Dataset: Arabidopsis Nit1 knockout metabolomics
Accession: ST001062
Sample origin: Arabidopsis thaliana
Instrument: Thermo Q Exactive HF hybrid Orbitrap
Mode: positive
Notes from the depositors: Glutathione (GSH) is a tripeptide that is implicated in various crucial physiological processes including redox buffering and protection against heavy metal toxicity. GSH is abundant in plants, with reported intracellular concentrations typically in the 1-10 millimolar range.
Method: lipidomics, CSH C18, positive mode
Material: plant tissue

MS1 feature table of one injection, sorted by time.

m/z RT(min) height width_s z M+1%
327.2323 0.97 8.6e5 4 1 27
316.2276 0.97 5.6e5 3 1 27
163.1331 0.98 1.4e6 28 - -
214.1021 0.98 1.0e6 50 - -
304.3003 0.98 9.1e5 3 1 18
259.1477 0.98 5.3e5 26 - -
200.2011 0.99 2.0e6 3 1 15
294.2068 0.99 1.2e6 3 1 17
308.2564 1.00 4.0e6 4 1 16
268.2639 1.00 2.9e6 4 1 18
294.2643 1.01 7.7e5 3 1 15
277.2376 1.01 5.4e5 3 1 27
480.3539 1.01 1.0e6 3 1 27
149.0236 1.02 2.9e6 4 - -
267.1859 1.02 1.7e6 10 - -
422.3746 1.03 9.0e5 3 1 24
267.1726 1.04 1.5e6 3 1 14
367.2460 1.05 5.3e5 3 1 19
520.3405 1.06 1.6e6 3 1 27
383.2586 1.08 8.3e5 3 1 28
271.2271 1.08 7.0e5 5 1 20
286.2381 1.10 6.2e5 2 1 18
335.1258 1.11 2.4e6 3 1 21
599.4104 1.11 1.6e6 9 - -
149.0235 1.12 5.1e6 7 - -
318.3006 1.12 1.1e6 3 1 21
520.3405 1.15 1.7e6 3 1 28
268.1941 1.16 2.4e6 3 - -
184.0998 1.16 9.3e5 2 1 11
466.2935 1.16 9.0e5 3 1 31
444.3088 1.20 1.1e6 2 1 25
397.2932 1.20 8.1e5 6 - -
486.3561 1.20 8.1e5 2 1 21
357.3004 1.20 5.3e5 6 1 20
409.2742 1.20 2.3e6 4 1 30
366.2642 1.20 1.4e6 4 1 24
317.1152 1.20 1.2e6 3 1 23
579.2936 1.21 1.7e6 2 1 37
674.4405 1.22 1.2e6 4 1 42
247.2271 1.23 2.9e6 3 1 14
264.2536 1.23 1.4e6 3 1 14
308.2799 1.23 1.3e6 3 1 18
312.2537 1.23 5.2e5 3 1 26
291.2534 1.24 7.2e5 3 1 17
292.2850 1.24 5.4e5 2 - -
356.2786 1.24 5.1e5 2 - -
418.3533 1.25 3.6e6 3 1 27
488.2755 1.25 2.9e6 3 1 25
355.2848 1.25 1.9e6 4 1 18
373.2954 1.25 1.6e6 3 1 19
510.2576 1.25 1.3e6 3 1 20
390.3220 1.26 1.9e6 4 1 27
149.0236 1.29 4.3e6 11 - -
471.3800 1.29 1.3e6 3 1 33
600.4140 1.29 6.7e5 10 - -
372.3477 1.30 9.3e5 4 1 26
394.3299 1.30 5.4e5 4 1 26
1045.0776 1.31 2.2e6 5 2 126
1045.3286 1.32 3.0e6 5 1 17
502.3171 1.32 1.9e6 3 1 35
1045.8294 1.32 1.8e6 5 1 7
530.3486 1.32 1.5e6 3 1 35
485.2905 1.32 1.1e6 3 1 31
1044.8274 1.32 8.7e5 5 - -
141.0006 1.33 2.8e6 3 1 7
163.1331 1.33 1.4e6 9 - -
260.2377 1.33 8.9e5 3 1 26
690.4357 1.33 6.5e5 3 1 33
141.0006 1.37 3.1e6 19 - -
272.2587 1.37 5.2e5 3 - -
496.3405 1.38 2.5e6 3 1 28
471.3800 1.38 8.2e5 3 1 27
409.2743 1.40 1.3e6 4 1 28
395.2774 1.41 2.8e6 3 1 24
390.3220 1.41 1.3e6 3 1 25
418.3533 1.41 1.1e6 3 1 32
373.2954 1.41 5.3e5 3 1 23
454.2935 1.41 5.1e5 3 1 31
355.2849 1.42 5.8e5 3 1 29
291.2323 1.43 8.0e5 3 1 17
332.3317 1.46 2.1e6 3 1 22
367.2637 1.49 1.8e6 3 1 27
300.2902 1.50 6.5e5 3 1 21
292.2672 1.50 5.5e5 3 1 19
375.3223 1.51 1.1e6 3 1 18
228.2326 1.52 1.3e6 3 1 15
278.2695 1.52 1.0e6 3 1 18
149.0236 1.53 4.0e6 5 - -
261.2428 1.53 1.8e6 3 1 14
619.4356 1.53 5.9e5 4 1 36
305.2480 1.54 7.0e5 7 1 21
678.4817 1.55 8.2e5 4 1 46
293.2479 1.55 8.1e5 3 1 26
722.5063 1.55 6.5e5 3 1 37
510.3562 1.57 3.8e6 3 1 25
676.4562 1.57 2.4e6 2 1 34
583.4156 1.57 1.6e6 5 1 38
590.4271 1.57 1.1e6 3 1 34
634.4533 1.57 9.0e5 4 1 42
546.4010 1.58 1.1e6 3 1 33
